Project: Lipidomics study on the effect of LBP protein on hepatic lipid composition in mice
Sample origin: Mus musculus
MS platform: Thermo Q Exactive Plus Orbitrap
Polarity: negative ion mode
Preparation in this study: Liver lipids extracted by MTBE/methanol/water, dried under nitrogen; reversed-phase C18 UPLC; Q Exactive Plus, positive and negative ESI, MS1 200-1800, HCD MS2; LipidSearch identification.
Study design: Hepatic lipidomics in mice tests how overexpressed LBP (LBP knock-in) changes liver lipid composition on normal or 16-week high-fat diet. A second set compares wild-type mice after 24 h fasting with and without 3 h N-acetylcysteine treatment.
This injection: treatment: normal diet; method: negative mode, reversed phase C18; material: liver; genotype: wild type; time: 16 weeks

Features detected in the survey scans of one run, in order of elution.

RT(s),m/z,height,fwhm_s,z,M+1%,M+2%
814,805.619,4.7e4,14,-,-,-
814,283.226,3.9e4,43,-,-,-
815,985.632,1.8e5,8,1,63,38
815,1053.620,1.5e5,7,-,-,-
815,1057.632,1.1e5,8,1,40,-
815,1073.602,9.0e4,5,-,-,-
815,1267.608,8.2e4,7,-,-,-
815,1125.618,7.4e4,7,-,-,-
815,944.659,6.8e4,5,-,-,-
815,876.676,6.6e4,7,-,-,-
815,691.533,5.1e4,45,-,-,-
815,1012.645,4.8e4,5,-,-,-
815,315.831,3.9e4,36,-,-,-
815,284.193,3.8e4,14,-,-,-
815,247.981,3.8e4,14,-,-,-
815,299.958,3.7e4,18,-,-,-
815,266.019,3.7e4,25,-,-,-
817,493.239,6.0e4,17,-,-,-
817,360.972,5.2e4,71,-,-,-
817,230.047,4.0e4,14,-,-,-
817,269.137,3.8e4,10,-,-,-
817,429.874,3.8e4,55,-,-,-
818,239.948,5.4e4,124,-,-,-
818,253.106,4.0e4,45,-,-,-
818,253.143,3.9e4,26,-,-,-
819,872.678,1.4e5,6,1,63,-
819,634.821,8.2e4,12,-,-,-
819,273.132,3.9e4,32,-,-,-
821,368.906,4.4e4,140,-,-,-
821,214.953,4.3e4,27,-,-,-
821,361.887,3.8e4,48,-,-,-
821,579.238,3.7e4,11,-,-,-
822,590.819,4.5e4,25,-,-,-
822,215.067,4.3e4,19,-,-,-
822,215.027,3.8e4,15,-,-,-
823,594.848,6.2e4,33,-,-,-
823,587.687,4.7e4,22,-,-,-
823,374.831,4.4e4,48,-,-,-
823,570.834,4.2e4,15,-,-,-
823,698.795,3.9e4,50,-,-,-
823,313.864,3.9e4,12,-,-,-
825,214.992,6.1e4,14,-,-,-
826,526.864,6.5e4,11,-,-,-
826,798.807,4.9e4,44,-,-,-
826,614.829,4.8e4,29,-,-,-
826,608.806,4.3e4,10,-,-,-
828,705.593,1.9e5,7,-,-,-
828,760.603,1.5e5,5,-,-,-
828,728.535,9.5e4,5,-,-,-
828,580.863,8.0e4,160,-,-,-
828,726.536,7.7e4,5,-,-,-
828,786.839,6.6e4,149,-,-,-
828,730.818,6.2e4,97,-,-,-
828,494.833,5.4e4,25,-,-,-
828,318.869,4.1e4,40,-,-,-
828,454.924,3.8e4,64,-,-,-
829,226.964,1.6e5,264,-,-,-
829,503.878,1.2e5,172,-,-,-
829,576.860,9.0e4,57,-,-,-
829,708.824,8.8e4,90,-,-,-
829,404.926,8.7e4,85,-,-,-
829,488.890,7.5e4,55,-,-,-
829,411.878,6.0e4,160,-,-,-
829,384.872,5.9e4,64,-,-,-
829,702.807,5.7e4,170,-,-,-
829,608.888,4.8e4,72,-,-,-
829,540.900,4.1e4,19,-,-,-
829,788.777,4.0e4,9,-,-,-
829,408.808,3.9e4,18,-,-,-
829,262.136,3.6e4,43,-,-,-
830,656.881,2.4e5,172,-,-,-
830,258.914,1.8e5,332,-,-,-
830,468.893,1.7e5,179,-,-,-
830,436.875,1.6e5,175,-,-,-
830,390.890,1.1e5,147,-,-,-
830,780.533,1.1e5,5,-,-,-
830,314.930,6.2e4,93,-,-,-
830,392.893,6.0e4,177,-,-,-
830,698.626,6.0e4,8,-,-,-
830,740.843,5.7e4,37,-,-,-
830,540.818,5.6e4,156,-,-,-
830,299.184,5.5e4,46,-,-,-
830,536.819,4.9e4,100,-,-,-
830,492.895,4.9e4,170,-,-,-
830,392.853,4.6e4,108,-,-,-
830,256.861,4.5e4,42,-,-,-
830,532.864,3.8e4,66,-,-,-
830,205.049,3.7e4,7,-,-,-
832,362.938,2.0e5,230,-,-,-
832,203.058,1.3e5,312,-,-,-
832,588.821,1.0e5,106,-,-,-
832,472.914,5.8e4,96,-,-,-
832,460.822,5.5e4,130,-,-,-
832,395.905,5.2e4,214,-,-,-
832,634.887,4.8e4,41,-,-,-
832,712.834,4.3e4,48,-,-,-
832,562.821,4.1e4,57,-,-,-
832,463.877,3.9e4,49,-,-,-
832,231.003,3.9e4,122,-,-,-
832,209.116,3.8e4,38,-,-,-
833,734.588,1.7e5,5,-,-,-
833,679.578,1.6e5,5,-,-,-
833,873.703,9.6e4,8,-,-,-
833,692.851,9.0e4,125,-,-,-
833,453.923,8.1e4,178,-,-,-
833,370.884,6.8e4,19,-,-,-
833,476.794,5.4e4,67,-,-,-
833,294.177,5.0e4,64,-,-,-
833,648.850,4.8e4,168,-,-,-
834,301.539,8.8e4,16,-,-,-
834,522.831,4.9e4,49,-,-,-
834,342.234,4.8e4,14,-,-,-
834,312.873,4.8e4,195,-,-,-
834,479.865,4.1e4,42,-,-,-
834,322.892,4.0e4,44,-,-,-
836,938.591,2.5e5,7,1,48,-
836,846.655,2.4e5,6,1,49,39
836,924.671,1.3e5,7,-,-,-
836,778.518,1.3e5,7,-,-,-
836,572.849,1.3e5,174,-,-,-
836,215.024,5.1e4,61,-,-,-
837,556.877,1.0e5,177,-,-,-
837,672.855,7.8e4,83,-,-,-
837,861.701,5.2e4,6,1,60,-
837,454.844,4.9e4,68,-,-,-
837,366.872,4.7e4,71,-,-,-
838,728.638,4.1e4,8,-,-,-
838,217.106,3.7e4,21,-,-,-
840,682.587,2.0e5,8,-,-,-
840,810.543,5.8e4,7,-,-,-
841,650.864,1.6e5,170,-,-,-
841,536.881,1.5e5,174,-,-,-
841,594.842,6.3e4,52,-,-,-
841,776.811,5.6e4,37,-,-,-
841,284.193,4.0e4,14,-,-,-
841,575.860,3.8e4,16,-,-,-
842,734.825,9.0e4,167,-,-,-
842,240.927,8.2e4,110,-,-,-
842,782.826,6.2e4,30,-,-,-
842,316.034,4.7e4,67,-,-,-
842,262.136,3.8e4,22,-,-,-
842,352.705,3.8e4,8,-,-,-
842,443.828,3.8e4,12,-,-,-
844,207.101,3.9e4,25,-,-,-
845,504.862,1.5e5,172,-,-,-
845,498.912,8.9e4,134,-,-,-
845,380.860,4.4e4,105,-,-,-
845,436.892,3.6e4,27,-,-,-
846,444.888,1.0e5,171,-,-,-
846,410.862,6.3e4,78,-,-,-
846,438.871,4.5e4,72,-,-,-
846,515.893,3.9e4,62,-,-,-
846,540.901,3.8e4,26,-,-,-
848,384.860,2.1e5,275,-,-,-
848,646.853,1.3e5,109,-,-,-
848,400.906,1.1e5,265,-,-,-
848,279.855,7.0e4,60,-,-,-
848,691.533,6.7e4,23,-,-,-
848,662.831,6.1e4,68,-,-,-
848,682.817,5.0e4,46,-,-,-
848,394.850,4.1e4,26,-,-,-
848,472.866,3.8e4,12,-,-,-
849,393.891,6.1e4,90,-,-,-
849,716.838,4.4e4,15,-,-,-
849,770.795,4.1e4,37,-,-,-
851,694.632,1.4e5,5,-,-,-
851,860.841,4.4e4,30,-,-,-
851,447.906,4.0e4,63,-,-,-
852,685.606,6.2e4,7,-,-,-
853,680.616,1.9e5,7,-,-,-
853,802.812,5.5e4,68,-,-,-
853,760.837,5.2e4,71,-,-,-
853,379.919,4.8e4,55,-,-,-
853,352.909,4.5e4,94,-,-,-
853,606.844,3.9e4,38,-,-,-
853,574.846,3.7e4,33,-,-,-
855,598.850,2.1e5,174,-,-,-
855,668.616,1.7e5,6,1,45,-
855,658.587,8.4e4,7,-,-,-
855,255.122,4.4e4,110,-,-,-
857,452.846,1.1e5,110,-,-,-
857,395.891,7.7e4,116,-,-,-
857,214.950,5.1e4,52,-,-,-
857,706.632,4.6e4,6,-,-,-
857,202.938,3.9e4,37,-,-,-
857,820.564,3.8e4,7,-,-,-
859,788.538,1.0e5,6,-,-,-
859,527.868,5.2e4,44,-,-,-
859,217.996,4.5e4,19,-,-,-
860,578.866,2.0e5,110,-,-,-
860,794.549,1.8e5,10,1,48,-
860,712.643,9.4e4,7,-,-,-
860,702.614,7.3e4,7,-,-,-
860,232.913,6.2e4,163,-,-,-
860,718.782,4.6e4,7,-,-,-
860,538.856,4.1e4,60,-,-,-
861,792.855,7.2e4,79,-,-,-
861,792.788,4.7e4,104,-,-,-
861,476.794,4.5e4,6,-,-,-
861,273.133,4.0e4,22,-,-,-
